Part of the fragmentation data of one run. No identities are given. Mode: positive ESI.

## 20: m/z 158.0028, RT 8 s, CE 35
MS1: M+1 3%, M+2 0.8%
<pre>
mz 97.016 intensity 730
mz 101.073 intensity 24
mz 107.044 intensity 263
mz 115.010 intensity 126
mz 117.029 intensity 999
mz 118.075 intensity 71
mz 129.083 intensity 59
</pre>

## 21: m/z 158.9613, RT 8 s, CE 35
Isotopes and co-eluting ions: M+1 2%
<pre>
mz 97.018 intensity 999
mz 101.034 intensity 26
mz 107.090 intensity 55
mz 114.932 intensity 184
mz 117.027 intensity 185
mz 118.020 intensity 84
mz 128.984 intensity 86
</pre>

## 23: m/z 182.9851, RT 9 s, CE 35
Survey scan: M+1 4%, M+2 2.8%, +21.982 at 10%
<pre>
mz 139.063 intensity 58
mz 142.017 intensity 999
mz 159.757 intensity 21
</pre>

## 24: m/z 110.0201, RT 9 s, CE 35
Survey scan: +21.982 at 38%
<pre>
mz 89.761 intensity 999
mz 98.383 intensity 182
</pre>

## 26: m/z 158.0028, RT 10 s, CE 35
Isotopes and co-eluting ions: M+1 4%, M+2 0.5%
<pre>
mz 95.111 intensity 46
mz 97.043 intensity 772
mz 107.047 intensity 275
mz 112.970 intensity 22
mz 114.152 intensity 27
mz 115.048 intensity 135
mz 117.014 intensity 999
mz 118.087 intensity 65
mz 129.081 intensity 62
</pre>

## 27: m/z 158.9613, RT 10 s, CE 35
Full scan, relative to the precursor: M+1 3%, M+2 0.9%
<pre>
mz 97.015 intensity 999
mz 101.072 intensity 31
mz 107.006 intensity 75
mz 115.038 intensity 165
mz 116.988 intensity 307
mz 118.018 intensity 93
mz 128.983 intensity 72
</pre>

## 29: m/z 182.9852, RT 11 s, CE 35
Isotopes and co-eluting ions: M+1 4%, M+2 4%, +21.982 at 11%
<pre>
mz 139.008 intensity 64
mz 141.944 intensity 999
</pre>

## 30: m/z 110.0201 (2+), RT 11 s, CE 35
<pre>
mz 89.715 intensity 999
mz 98.445 intensity 210
</pre>

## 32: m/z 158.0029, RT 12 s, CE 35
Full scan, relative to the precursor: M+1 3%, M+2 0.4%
<pre>
mz 95.075 intensity 43
mz 97.014 intensity 734
mz 101.140 intensity 20
mz 107.045 intensity 263
mz 114.148 intensity 29
mz 115.029 intensity 114
mz 116.969 intensity 999
mz 118.016 intensity 65
mz 128.943 intensity 63
</pre>

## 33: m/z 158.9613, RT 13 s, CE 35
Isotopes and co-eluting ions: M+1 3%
<pre>
mz 97.041 intensity 999
mz 101.108 intensity 29
mz 107.016 intensity 96
mz 115.006 intensity 196
mz 117.066 intensity 373
mz 118.010 intensity 93
mz 129.108 intensity 83
</pre>

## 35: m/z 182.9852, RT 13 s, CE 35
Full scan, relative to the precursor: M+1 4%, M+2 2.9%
<pre>
mz 139.099 intensity 58
mz 141.968 intensity 999
mz 159.739 intensity 22
</pre>

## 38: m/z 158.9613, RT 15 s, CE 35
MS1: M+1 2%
<pre>
mz 97.009 intensity 824
mz 98.091 intensity 40
mz 101.067 intensity 25
mz 107.059 intensity 256
mz 115.046 intensity 150
mz 117.007 intensity 999
mz 118.044 intensity 77
mz 128.994 intensity 73
</pre>

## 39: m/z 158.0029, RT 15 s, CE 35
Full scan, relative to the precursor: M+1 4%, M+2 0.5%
<pre>
mz 107.041 intensity 266
mz 117.029 intensity 999
</pre>

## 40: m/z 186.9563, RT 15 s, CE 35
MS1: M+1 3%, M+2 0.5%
<pre>
mz 97.061 intensity 165
mz 115.000 intensity 305
mz 124.975 intensity 250
mz 129.003 intensity 96
mz 143.020 intensity 226
mz 145.975 intensity 999
mz 163.907 intensity 80
</pre>

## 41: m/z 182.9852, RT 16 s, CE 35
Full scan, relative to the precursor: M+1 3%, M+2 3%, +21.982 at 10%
<pre>
mz 139.133 intensity 51
mz 141.980 intensity 999
</pre>

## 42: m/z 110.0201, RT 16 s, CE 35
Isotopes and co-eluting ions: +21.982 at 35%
<pre>
mz 89.742 intensity 999
mz 97.952 intensity 34
mz 98.556 intensity 156
</pre>

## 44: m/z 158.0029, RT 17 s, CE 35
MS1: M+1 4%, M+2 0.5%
<pre>
mz 95.055 intensity 54
mz 97.049 intensity 827
mz 101.062 intensity 23
mz 106.989 intensity 239
mz 114.074 intensity 30
mz 115.010 intensity 153
mz 116.987 intensity 999
mz 117.952 intensity 75
mz 128.962 intensity 73
</pre>

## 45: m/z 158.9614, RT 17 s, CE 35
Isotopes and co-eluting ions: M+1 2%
<pre>
mz 97.037 intensity 999
mz 100.971 intensity 33
mz 107.063 intensity 66
mz 114.962 intensity 182
mz 117.022 intensity 270
mz 118.021 intensity 79
mz 129.042 intensity 77
</pre>

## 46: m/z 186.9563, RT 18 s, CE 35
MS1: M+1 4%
<pre>
mz 97.026 intensity 167
mz 115.028 intensity 301
mz 124.978 intensity 249
mz 129.089 intensity 86
mz 142.182 intensity 20
mz 142.974 intensity 207
mz 145.939 intensity 999
mz 163.952 intensity 84
</pre>

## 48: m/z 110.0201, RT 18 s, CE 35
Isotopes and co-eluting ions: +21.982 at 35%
<pre>
mz 66.027 intensity 999
mz 82.054 intensity 138
mz 105.005 intensity 165
mz 108.090 intensity 799
</pre>

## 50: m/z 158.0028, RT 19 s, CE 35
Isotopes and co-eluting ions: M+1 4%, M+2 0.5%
<pre>
mz 95.079 intensity 56
mz 97.017 intensity 799
mz 101.127 intensity 21
mz 107.032 intensity 267
mz 115.029 intensity 151
mz 117.018 intensity 999
mz 118.121 intensity 66
mz 129.017 intensity 65
</pre>

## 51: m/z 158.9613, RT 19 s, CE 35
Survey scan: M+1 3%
<pre>
mz 97.019 intensity 999
mz 101.099 intensity 28
mz 107.033 intensity 38
mz 115.083 intensity 174
mz 116.991 intensity 151
mz 118.028 intensity 87
mz 128.956 intensity 83
</pre>

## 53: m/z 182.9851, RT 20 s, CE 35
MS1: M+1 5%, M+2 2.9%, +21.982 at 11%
<pre>
mz 139.098 intensity 57
mz 141.989 intensity 999
</pre>

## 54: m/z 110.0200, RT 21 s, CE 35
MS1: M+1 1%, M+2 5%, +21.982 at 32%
<pre>
mz 89.556 intensity 999
mz 98.441 intensity 220
</pre>

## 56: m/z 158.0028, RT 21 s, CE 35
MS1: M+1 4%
<pre>
mz 95.128 intensity 47
mz 97.014 intensity 702
mz 100.997 intensity 23
mz 107.043 intensity 241
mz 114.973 intensity 118
mz 117.021 intensity 999
mz 118.090 intensity 64
mz 128.950 intensity 64
</pre>

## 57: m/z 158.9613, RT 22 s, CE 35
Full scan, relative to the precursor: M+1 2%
<pre>
mz 97.010 intensity 999
mz 101.052 intensity 28
mz 106.991 intensity 119
mz 115.045 intensity 166
mz 117.035 intensity 484
mz 118.107 intensity 81
mz 129.025 intensity 84
</pre>

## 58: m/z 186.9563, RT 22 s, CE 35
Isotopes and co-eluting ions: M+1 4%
<pre>
mz 97.028 intensity 164
mz 115.020 intensity 295
mz 124.965 intensity 253
mz 129.050 intensity 88
mz 142.921 intensity 241
mz 146.017 intensity 999
mz 163.969 intensity 105
</pre>

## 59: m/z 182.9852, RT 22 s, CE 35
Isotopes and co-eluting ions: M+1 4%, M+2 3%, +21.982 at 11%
<pre>
mz 139.036 intensity 52
mz 141.958 intensity 999
</pre>

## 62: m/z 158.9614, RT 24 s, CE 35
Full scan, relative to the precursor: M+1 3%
<pre>
mz 97.013 intensity 891
mz 98.051 intensity 43
mz 100.997 intensity 27
mz 107.027 intensity 268
mz 115.026 intensity 142
mz 116.110 intensity 69
mz 117.029 intensity 999
mz 118.042 intensity 83
mz 128.980 intensity 69
</pre>

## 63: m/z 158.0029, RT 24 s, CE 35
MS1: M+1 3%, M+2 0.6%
<pre>
mz 107.063 intensity 276
mz 117.024 intensity 999
</pre>

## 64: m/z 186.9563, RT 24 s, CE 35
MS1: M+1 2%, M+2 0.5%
<pre>
mz 97.044 intensity 165
mz 114.995 intensity 296
mz 125.021 intensity 259
mz 129.017 intensity 96
mz 142.936 intensity 228
mz 145.992 intensity 999
mz 163.868 intensity 94
</pre>

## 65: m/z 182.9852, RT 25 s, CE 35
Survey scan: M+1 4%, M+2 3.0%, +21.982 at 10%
<pre>
mz 139.083 intensity 58
mz 142.001 intensity 999
mz 159.851 intensity 20
</pre>

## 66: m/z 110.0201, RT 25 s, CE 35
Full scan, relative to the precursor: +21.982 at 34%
<pre>
mz 89.738 intensity 999
mz 98.395 intensity 213
</pre>

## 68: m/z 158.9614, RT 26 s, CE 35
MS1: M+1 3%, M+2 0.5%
<pre>
mz 97.016 intensity 922
mz 98.054 intensity 50
mz 101.071 intensity 28
mz 107.023 intensity 223
mz 114.096 intensity 30
mz 115.022 intensity 186
mz 116.032 intensity 69
mz 116.971 intensity 999
mz 118.098 intensity 78
mz 128.956 intensity 81
</pre>

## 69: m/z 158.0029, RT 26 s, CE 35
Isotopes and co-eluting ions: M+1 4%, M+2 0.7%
<pre>
mz 107.023 intensity 260
mz 117.019 intensity 999
</pre>

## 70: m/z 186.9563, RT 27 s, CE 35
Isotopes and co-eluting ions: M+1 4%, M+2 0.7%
<pre>
mz 97.034 intensity 165
mz 114.993 intensity 299
mz 125.037 intensity 261
mz 128.987 intensity 98
mz 142.914 intensity 240
mz 145.962 intensity 999
mz 163.893 intensity 90
</pre>

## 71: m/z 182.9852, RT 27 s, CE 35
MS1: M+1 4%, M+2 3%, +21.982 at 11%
<pre>
mz 139.059 intensity 70
mz 142.013 intensity 999
</pre>

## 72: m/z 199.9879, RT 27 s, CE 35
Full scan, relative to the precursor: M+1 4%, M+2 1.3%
<pre>
mz 159.002 intensity 999
mz 177.012 intensity 26
</pre>

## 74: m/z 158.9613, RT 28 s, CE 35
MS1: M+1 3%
<pre>
mz 97.034 intensity 842
mz 98.034 intensity 35
mz 101.023 intensity 27
mz 107.130 intensity 262
mz 114.100 intensity 31
mz 115.024 intensity 148
mz 116.123 intensity 81
mz 117.019 intensity 999
mz 118.036 intensity 76
mz 129.011 intensity 74
</pre>

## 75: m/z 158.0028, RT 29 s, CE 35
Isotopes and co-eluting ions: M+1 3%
<pre>
mz 107.031 intensity 267
mz 116.986 intensity 999
</pre>

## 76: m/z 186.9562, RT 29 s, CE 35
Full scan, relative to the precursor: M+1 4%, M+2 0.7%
<pre>
mz 97.029 intensity 165
mz 115.009 intensity 295
mz 125.019 intensity 257
mz 128.931 intensity 90
mz 142.897 intensity 227
mz 145.917 intensity 999
mz 163.963 intensity 87
</pre>

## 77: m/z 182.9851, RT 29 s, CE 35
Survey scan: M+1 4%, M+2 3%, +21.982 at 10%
<pre>
mz 139.035 intensity 49
mz 141.976 intensity 999
</pre>

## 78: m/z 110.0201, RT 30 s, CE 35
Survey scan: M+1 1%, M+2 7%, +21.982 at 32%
<pre>
mz 89.588 intensity 999
mz 97.912 intensity 38
mz 98.531 intensity 280
</pre>

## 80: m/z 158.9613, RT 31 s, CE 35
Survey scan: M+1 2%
<pre>
mz 97.021 intensity 844
mz 98.050 intensity 49
mz 100.983 intensity 26
mz 107.044 intensity 284
mz 115.009 intensity 147
mz 116.107 intensity 100
mz 117.055 intensity 999
mz 118.064 intensity 74
mz 128.977 intensity 75
</pre>

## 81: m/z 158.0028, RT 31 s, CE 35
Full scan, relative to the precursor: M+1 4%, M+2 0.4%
<pre>
mz 107.071 intensity 273
mz 117.048 intensity 999
</pre>

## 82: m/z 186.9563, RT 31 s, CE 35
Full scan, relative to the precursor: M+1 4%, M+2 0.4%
<pre>
mz 97.054 intensity 172
mz 115.097 intensity 306
mz 125.011 intensity 254
mz 128.946 intensity 96
mz 142.890 intensity 240
mz 145.954 intensity 999
mz 163.866 intensity 90
</pre>

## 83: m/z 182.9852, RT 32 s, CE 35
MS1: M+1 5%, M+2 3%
<pre>
mz 139.053 intensity 64
mz 142.018 intensity 999
</pre>

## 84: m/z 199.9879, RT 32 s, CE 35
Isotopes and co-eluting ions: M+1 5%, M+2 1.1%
<pre>
mz 158.942 intensity 999
mz 177.100 intensity 27
</pre>

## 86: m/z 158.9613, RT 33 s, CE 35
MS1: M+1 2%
<pre>
mz 97.004 intensity 892
mz 98.054 intensity 39
mz 101.012 intensity 27
mz 107.046 intensity 255
mz 114.145 intensity 34
mz 115.029 intensity 151
mz 117.042 intensity 999
mz 118.022 intensity 72
mz 128.965 intensity 77
</pre>

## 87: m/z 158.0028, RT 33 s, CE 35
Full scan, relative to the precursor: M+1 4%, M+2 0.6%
<pre>
mz 107.041 intensity 261
mz 117.052 intensity 999
</pre>

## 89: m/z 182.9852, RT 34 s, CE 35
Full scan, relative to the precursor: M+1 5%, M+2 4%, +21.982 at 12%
<pre>
mz 139.049 intensity 58
mz 141.994 intensity 999
</pre>

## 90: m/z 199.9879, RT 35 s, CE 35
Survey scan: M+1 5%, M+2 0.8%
<pre>
mz 158.954 intensity 999
mz 176.877 intensity 33
</pre>

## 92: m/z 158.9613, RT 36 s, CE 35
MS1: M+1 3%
<pre>
mz 97.061 intensity 844
mz 98.016 intensity 38
mz 107.029 intensity 254
mz 114.085 intensity 35
mz 115.042 intensity 146
mz 116.018 intensity 79
mz 117.028 intensity 999
mz 118.014 intensity 83
mz 129.043 intensity 70
</pre>

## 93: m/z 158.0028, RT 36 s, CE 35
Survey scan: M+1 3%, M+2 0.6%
<pre>
mz 107.027 intensity 266
mz 117.001 intensity 999
</pre>

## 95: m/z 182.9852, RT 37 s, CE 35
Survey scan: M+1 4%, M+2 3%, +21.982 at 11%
<pre>
mz 139.033 intensity 49
mz 141.996 intensity 999
</pre>

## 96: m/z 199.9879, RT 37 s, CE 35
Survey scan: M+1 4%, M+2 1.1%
<pre>
mz 158.960 intensity 999
mz 176.893 intensity 34
</pre>

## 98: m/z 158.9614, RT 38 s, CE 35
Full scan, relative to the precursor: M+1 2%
<pre>
mz 97.043 intensity 948
mz 98.066 intensity 40
mz 101.069 intensity 29
mz 107.031 intensity 240
mz 115.021 intensity 171
mz 116.081 intensity 66
mz 117.038 intensity 999
mz 118.079 intensity 79
mz 129.055 intensity 87
</pre>

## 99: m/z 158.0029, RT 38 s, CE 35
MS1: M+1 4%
<pre>
mz 107.018 intensity 258
mz 117.041 intensity 999
</pre>

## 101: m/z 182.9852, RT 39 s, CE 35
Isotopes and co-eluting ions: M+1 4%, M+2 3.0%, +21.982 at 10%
<pre>
mz 138.992 intensity 54
mz 141.933 intensity 999
</pre>

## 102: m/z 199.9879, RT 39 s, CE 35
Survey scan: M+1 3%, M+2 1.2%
<pre>
mz 158.976 intensity 999
mz 176.947 intensity 37
</pre>

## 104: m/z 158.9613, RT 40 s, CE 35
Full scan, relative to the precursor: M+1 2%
<pre>
mz 96.989 intensity 944
mz 98.086 intensity 45
mz 101.128 intensity 24
mz 107.119 intensity 253
mz 114.134 intensity 33
mz 115.048 intensity 154
mz 116.030 intensity 78
mz 116.991 intensity 999
mz 118.093 intensity 77
mz 128.986 intensity 79
</pre>

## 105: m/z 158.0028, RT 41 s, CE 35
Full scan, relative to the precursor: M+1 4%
<pre>
mz 107.017 intensity 272
mz 117.018 intensity 999
</pre>

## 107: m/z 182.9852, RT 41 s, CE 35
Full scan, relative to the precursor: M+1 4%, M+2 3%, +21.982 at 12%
<pre>
mz 139.099 intensity 53
mz 141.935 intensity 999
</pre>

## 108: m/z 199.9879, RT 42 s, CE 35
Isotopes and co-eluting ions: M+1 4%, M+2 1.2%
<pre>
mz 158.980 intensity 999
mz 176.866 intensity 34
</pre>

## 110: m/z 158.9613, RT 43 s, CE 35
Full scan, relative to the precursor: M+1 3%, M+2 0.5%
<pre>
mz 97.027 intensity 993
mz 98.006 intensity 47
mz 101.026 intensity 31
mz 107.001 intensity 267
mz 114.052 intensity 33
mz 115.016 intensity 167
mz 116.135 intensity 107
mz 117.022 intensity 999
mz 117.973 intensity 77
mz 129.074 intensity 69
</pre>

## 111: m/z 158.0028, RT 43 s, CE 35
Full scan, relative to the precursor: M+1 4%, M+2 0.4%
<pre>
mz 107.063 intensity 267
mz 117.004 intensity 999
</pre>

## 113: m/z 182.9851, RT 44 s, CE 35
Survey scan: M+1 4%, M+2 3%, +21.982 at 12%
<pre>
mz 139.020 intensity 44
mz 142.001 intensity 999
mz 159.837 intensity 23
</pre>

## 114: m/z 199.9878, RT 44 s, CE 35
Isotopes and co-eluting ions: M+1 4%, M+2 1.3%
<pre>
mz 158.945 intensity 999
mz 176.846 intensity 32
</pre>

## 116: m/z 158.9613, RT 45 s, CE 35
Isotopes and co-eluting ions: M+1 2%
<pre>
mz 97.000 intensity 998
mz 98.051 intensity 47
mz 101.119 intensity 28
mz 107.014 intensity 251
mz 114.152 intensity 35
mz 115.023 intensity 170
mz 116.118 intensity 73
mz 117.029 intensity 999
mz 117.993 intensity 94
mz 129.065 intensity 70
</pre>

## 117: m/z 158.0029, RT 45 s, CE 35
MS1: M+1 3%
<pre>
mz 107.076 intensity 282
mz 117.021 intensity 999
</pre>

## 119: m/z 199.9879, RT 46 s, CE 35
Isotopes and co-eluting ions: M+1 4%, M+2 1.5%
<pre>
mz 74.173 intensity 49
mz 100.193 intensity 20
mz 158.968 intensity 999
mz 176.839 intensity 23
</pre>

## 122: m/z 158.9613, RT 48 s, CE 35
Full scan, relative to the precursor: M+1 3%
<pre>
mz 97.064 intensity 990
mz 98.080 intensity 23
mz 100.968 intensity 31
mz 107.051 intensity 254
mz 115.038 intensity 166
mz 116.156 intensity 44
mz 117.049 intensity 999
mz 118.024 intensity 82
mz 128.977 intensity 69
</pre>

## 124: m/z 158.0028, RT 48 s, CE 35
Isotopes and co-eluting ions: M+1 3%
<pre>
mz 107.070 intensity 273
mz 117.065 intensity 999
</pre>

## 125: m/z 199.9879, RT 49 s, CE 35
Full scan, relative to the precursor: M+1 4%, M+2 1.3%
<pre>
mz 158.951 intensity 999
mz 176.940 intensity 29
</pre>

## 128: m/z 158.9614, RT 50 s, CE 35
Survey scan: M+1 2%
<pre>
mz 97.034 intensity 980
mz 98.035 intensity 47
mz 101.069 intensity 24
mz 107.033 intensity 261
mz 115.033 intensity 150
mz 117.041 intensity 999
mz 117.998 intensity 82
mz 129.063 intensity 81
</pre>

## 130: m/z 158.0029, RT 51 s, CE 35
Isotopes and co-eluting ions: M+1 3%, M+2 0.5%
<pre>
mz 107.019 intensity 267
mz 117.007 intensity 999
</pre>

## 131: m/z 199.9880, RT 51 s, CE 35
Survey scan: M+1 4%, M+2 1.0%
<pre>
mz 158.973 intensity 999
mz 176.930 intensity 36
</pre>

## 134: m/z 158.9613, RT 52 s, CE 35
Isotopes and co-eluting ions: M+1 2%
<pre>
mz 97.027 intensity 998
mz 98.042 intensity 37
mz 101.052 intensity 30
mz 107.028 intensity 241
mz 115.027 intensity 156
mz 116.112 intensity 69
mz 117.041 intensity 999
mz 118.051 intensity 85
mz 129.004 intensity 81
</pre>

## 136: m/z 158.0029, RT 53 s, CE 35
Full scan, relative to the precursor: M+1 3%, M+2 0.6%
<pre>
mz 107.064 intensity 289
mz 117.048 intensity 999
</pre>

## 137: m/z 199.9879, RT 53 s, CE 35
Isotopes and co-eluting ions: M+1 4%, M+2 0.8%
<pre>
mz 158.999 intensity 999
mz 177.071 intensity 27
</pre>

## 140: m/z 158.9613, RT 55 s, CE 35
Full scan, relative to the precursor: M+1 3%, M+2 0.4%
<pre>
mz 97.015 intensity 950
mz 98.073 intensity 49
mz 100.970 intensity 31
mz 107.026 intensity 279
mz 114.043 intensity 32
mz 115.016 intensity 168
mz 116.993 intensity 999
mz 118.081 intensity 79
mz 129.085 intensity 64
</pre>

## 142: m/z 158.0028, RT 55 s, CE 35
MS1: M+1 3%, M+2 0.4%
<pre>
mz 107.037 intensity 270
mz 117.013 intensity 999
</pre>

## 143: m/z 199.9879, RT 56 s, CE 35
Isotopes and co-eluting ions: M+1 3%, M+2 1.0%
<pre>
mz 158.967 intensity 999
mz 176.881 intensity 36
</pre>

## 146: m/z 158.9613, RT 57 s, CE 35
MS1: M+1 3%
<pre>
mz 97.024 intensity 961
mz 98.023 intensity 46
mz 100.949 intensity 28
mz 107.050 intensity 260
mz 114.090 intensity 25
mz 114.986 intensity 167
mz 116.968 intensity 999
mz 117.951 intensity 71
mz 129.053 intensity 74
</pre>

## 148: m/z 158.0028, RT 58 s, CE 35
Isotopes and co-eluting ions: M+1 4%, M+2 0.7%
<pre>
mz 107.032 intensity 275
mz 117.044 intensity 999
</pre>

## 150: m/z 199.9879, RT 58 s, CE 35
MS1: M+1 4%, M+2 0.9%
<pre>
mz 100.093 intensity 21
mz 158.956 intensity 999
mz 176.872 intensity 31
</pre>

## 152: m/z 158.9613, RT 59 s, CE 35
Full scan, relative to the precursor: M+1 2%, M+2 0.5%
<pre>
mz 97.001 intensity 999
mz 98.088 intensity 47
mz 100.991 intensity 35
mz 107.002 intensity 258
mz 114.120 intensity 37
mz 115.022 intensity 170
mz 117.024 intensity 986
mz 118.083 intensity 86
mz 128.963 intensity 75
</pre>

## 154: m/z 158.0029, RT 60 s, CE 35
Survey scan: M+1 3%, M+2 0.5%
<pre>
mz 107.031 intensity 186
mz 117.055 intensity 999
</pre>

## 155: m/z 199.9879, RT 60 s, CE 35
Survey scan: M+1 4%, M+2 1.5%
<pre>
mz 158.974 intensity 999
mz 176.987 intensity 33
</pre>

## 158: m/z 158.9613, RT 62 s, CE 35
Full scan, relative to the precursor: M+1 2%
<pre>
mz 97.032 intensity 999
mz 98.060 intensity 45
mz 101.007 intensity 31
mz 107.027 intensity 265
mz 114.927 intensity 196
mz 116.012 intensity 73
mz 117.031 intensity 979
mz 118.029 intensity 80
mz 129.015 intensity 75
</pre>

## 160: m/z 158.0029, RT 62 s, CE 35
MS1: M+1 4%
<pre>
mz 107.031 intensity 278
mz 117.034 intensity 999
</pre>

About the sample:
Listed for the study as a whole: Physcomitrium patens, blank sample
Acquired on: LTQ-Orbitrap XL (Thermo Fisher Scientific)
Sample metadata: tissue: gametophore; treatment: 18O treatment; organism: Physcomitrium patens
Dataset: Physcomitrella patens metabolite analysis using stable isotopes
